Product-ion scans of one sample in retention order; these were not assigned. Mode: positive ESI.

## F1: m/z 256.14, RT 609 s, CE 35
- major (> 10 %): 238.45 239.06
- minor (≤ 10 %): 155.09

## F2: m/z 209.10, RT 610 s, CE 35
- major (> 10 %): 145.09 162.91 188.67 191.13 197.32
- minor (≤ 10 %): 167.11 192.24 193.08

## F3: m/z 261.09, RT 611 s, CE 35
- major (> 10 %): 122.11 140.09 147.18 185.10 215.11 243.16 244.22 246.22
- minor (≤ 10 %): 129.01 197.28 205.23 216.30 217.18 220.05 225.12 247.48 261.33

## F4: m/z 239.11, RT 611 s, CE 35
- major (> 10 %): 145.02 162.43 163.05 203.08 210.25 221.10
- minor (≤ 10 %): 85.04 126.97 155.15 185.12 196.24 209.20 211.24 223.15

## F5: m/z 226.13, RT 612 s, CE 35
- major (> 10 %): 162.97 208.34 208.98

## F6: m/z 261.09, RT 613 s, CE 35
- major (> 10 %): 99.08 122.07 140.05 185.12 201.13 205.16 215.14 217.21 220.03 224.97 233.27 243.06 252.42
- minor (≤ 10 %): 126.97 145.06 147.11 148.07 159.12 171.09 172.14 173.18 179.23 198.21 213.16 219.05 231.18 244.21 245.38

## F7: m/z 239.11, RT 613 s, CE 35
- major (> 10 %): 145.03 162.92 203.01 210.22
- minor (≤ 10 %): 126.95 185.10 211.25 221.16 223.21

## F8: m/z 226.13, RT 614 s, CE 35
- major (> 10 %): 163.02 208.89

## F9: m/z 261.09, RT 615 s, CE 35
- major (> 10 %): 122.03 140.04 185.20 215.17 220.09 233.16 243.06 244.14
- minor (≤ 10 %): 98.99 129.09 147.10 148.36 157.95 171.13 179.04 197.20 201.07 216.22 217.13 219.34 225.13 229.24 245.43 246.19 247.11 252.06

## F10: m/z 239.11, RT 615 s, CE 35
- major (> 10 %): 145.09 163.06 203.04 210.23 221.18
- minor (≤ 10 %): 127.03 143.07 155.11 185.06 196.21 209.18 211.24 223.20

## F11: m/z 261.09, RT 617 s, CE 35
- major (> 10 %): 122.10 171.10 185.15 205.16 215.10 220.10 229.19 233.21 243.07 244.13 245.26
- minor (≤ 10 %): 129.23 140.09 147.16 147.99 162.95 173.02 177.12 187.07 197.20 201.19 216.61 217.34 219.33 224.99 226.17 231.11 246.27

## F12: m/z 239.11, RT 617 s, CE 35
- major (> 10 %): 145.02 162.94 203.02 210.19 211.20 221.15
- minor (≤ 10 %): 127.13 185.03 195.17 196.24 197.11 209.09 223.17

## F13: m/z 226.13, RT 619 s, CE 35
- major (> 10 %): 162.98 208.35 208.97

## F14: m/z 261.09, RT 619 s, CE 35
- major (> 10 %): 139.99 148.07 185.25 201.10 215.10 220.06 225.09 229.16 242.55 243.16 244.07
- minor (≤ 10 %): 121.96 129.15 147.04 159.08 171.06 175.18 177.13 179.23 181.14 197.09 205.19 217.06 218.28 233.16 245.22 246.24 252.42

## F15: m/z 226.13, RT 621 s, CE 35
- major (> 10 %): 163.01 208.87

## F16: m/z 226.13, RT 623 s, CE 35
- major (> 10 %): 163.01 208.83

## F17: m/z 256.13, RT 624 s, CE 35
- major (> 10 %): 97.02 114.02 155.07 239.17
- minor (≤ 10 %): 99.00 238.43

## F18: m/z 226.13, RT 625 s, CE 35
- major (> 10 %): 162.95 208.86

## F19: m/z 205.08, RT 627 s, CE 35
- major (> 10 %): 74.02 75.02 102.03 103.12 119.99 121.03 144.02 145.14 160.05 188.05 189.04
- minor (≤ 10 %): 159.00 162.20 182.78

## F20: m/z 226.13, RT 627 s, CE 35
- major (> 10 %): 162.92 208.38 208.99

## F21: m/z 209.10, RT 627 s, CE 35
- major (> 10 %): 149.23 150.19 151.11 153.02 163.00 164.09 165.11 167.08 168.07 181.11 186.02 188.09 188.80 191.08 192.29 193.13 209.17
- minor (≤ 10 %): 100.01 113.05 121.06 125.12 134.59 139.08 144.01 145.00 180.34 194.28 195.11

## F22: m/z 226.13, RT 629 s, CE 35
- major (> 10 %): 162.91 208.87

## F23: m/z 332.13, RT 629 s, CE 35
- major (> 10 %): 314.24
- minor (≤ 10 %): 152.15 170.07 228.27

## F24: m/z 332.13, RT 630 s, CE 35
- major (> 10 %): 314.24
- minor (≤ 10 %): 152.09 170.05 228.26

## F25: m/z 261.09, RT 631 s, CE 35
- major (> 10 %): 129.09 130.06 185.10 215.11 225.01 233.12 243.15 244.21 245.20 246.16
- minor (≤ 10 %): 99.04 147.09 148.07 177.09 179.12 187.23 189.21 197.13 201.16 217.12 218.48 220.17 224.34 229.17 230.90 237.79 247.28 251.81

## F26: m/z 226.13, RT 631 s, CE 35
- major (> 10 %): 162.97 208.85

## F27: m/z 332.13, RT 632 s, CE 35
- major (> 10 %): 314.28
- minor (≤ 10 %): 152.10 170.11

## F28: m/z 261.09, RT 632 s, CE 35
- major (> 10 %): 128.97 201.27 215.10 216.23 217.06 219.11 220.00 225.09 231.00 237.97 243.13 244.01 245.14 246.15
- minor (≤ 10 %): 84.00 99.01 145.12 147.12 147.94 159.13 179.12 185.04 195.07 203.23 218.37 233.24 246.99 261.34

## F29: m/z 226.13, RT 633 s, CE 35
- major (> 10 %): 162.93 208.88

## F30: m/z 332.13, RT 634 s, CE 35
- major (> 10 %): 314.19 315.19
- minor (≤ 10 %): 152.10 170.13 228.31

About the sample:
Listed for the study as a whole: Medicago truncatula, blank sample
Acquired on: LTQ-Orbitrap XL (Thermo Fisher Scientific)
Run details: cultivar: Jemalong A17; tissue: shoot; organism: Medicago truncatula
Study: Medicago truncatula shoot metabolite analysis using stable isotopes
